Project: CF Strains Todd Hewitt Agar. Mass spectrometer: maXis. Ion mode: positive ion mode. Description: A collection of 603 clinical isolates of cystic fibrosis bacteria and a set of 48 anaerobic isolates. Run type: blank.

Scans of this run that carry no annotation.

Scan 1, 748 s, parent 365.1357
- top: 349.3214
- high: 94.0751, 90.9771, 363.2039, 247.2425, 88.0342, 166.1560, 162.0509, 232.0814, 183.1972, 158.9608, 217.9925, 175.0299, 251.0927, 213.0692
- mid: 363.2380, 365.1310, 317.1743, 306.1062, 363.1660

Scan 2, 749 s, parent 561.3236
- top: 561.3214, 559.3810
- high: 559.5146
- mid: 176.0704, 515.3196, 558.4220, 418.2416, 357.1465, 190.0597, 559.5735, 152.1553, 473.0786, 175.0537, 458.1343, 426.1597, 154.9908, 231.0258, 459.2796, 559.4427, 314.8632, 298.3375, 227.9451, 417.4289, 455.0122, 147.0156, 226.9534, 523.5905, 282.2740

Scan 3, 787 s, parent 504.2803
- top: 371.1628
- high: 504.2786, 158.9708, 457.2882, 372.1740, 226.9471
- mid: 312.0439, 166.8486, 320.9062, 169.0668, 97.0619, 234.8912, 357.7576, 90.9736, 138.8736, 253.8725, 163.0039, 165.9408, 388.2119, 229.0779, 233.0698, 321.8755, 184.8888, 242.9353, 303.0186, 320.8678, 301.9053, 229.9995

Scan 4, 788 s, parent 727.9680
- top: 685.4359
- high: 686.4354
- mid: 687.4437, 226.9523
- low: 352.8969, 685.5100, 688.4496, 342.8864, 342.2168, 420.8853, 703.4317, 240.0192, 233.1730, 687.5327, 727.9726, 161.0832, 524.8578, 685.6567, 353.8839, 422.8864, 726.1658, 216.9223, 252.8947, 454.9569, 726.4189, 163.0496, 117.0901, 319.2133

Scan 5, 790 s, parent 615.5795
- top: 615.5772
- mid: 216.9161, 202.0185, 80.9496, 613.3401, 380.0070, 200.9676, 611.9016, 612.9052, 330.0045, 393.8412, 283.2635, 353.9028, 612.3076, 264.9276, 253.8758, 321.8650
- low: 208.9519, 134.9959, 226.9566, 242.9199, 276.8860, 613.5206, 502.8751, 140.9736, 268.9615, 330.1418, 333.9272

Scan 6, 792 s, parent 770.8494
- top: 362.9256, 430.9142, 226.9514
- high: 498.9073, 158.9628
- mid: 566.8899, 702.8719, 310.1927, 312.0475, 557.9241, 363.9289, 573.1749, 379.9023, 110.0741, 327.9110, 744.8604, 422.8847, 336.9235, 431.9348, 500.9556
- low: 298.0251, 429.8330, 524.8331, 702.2731, 496.1218, 578.5225, 227.9451, 90.9765
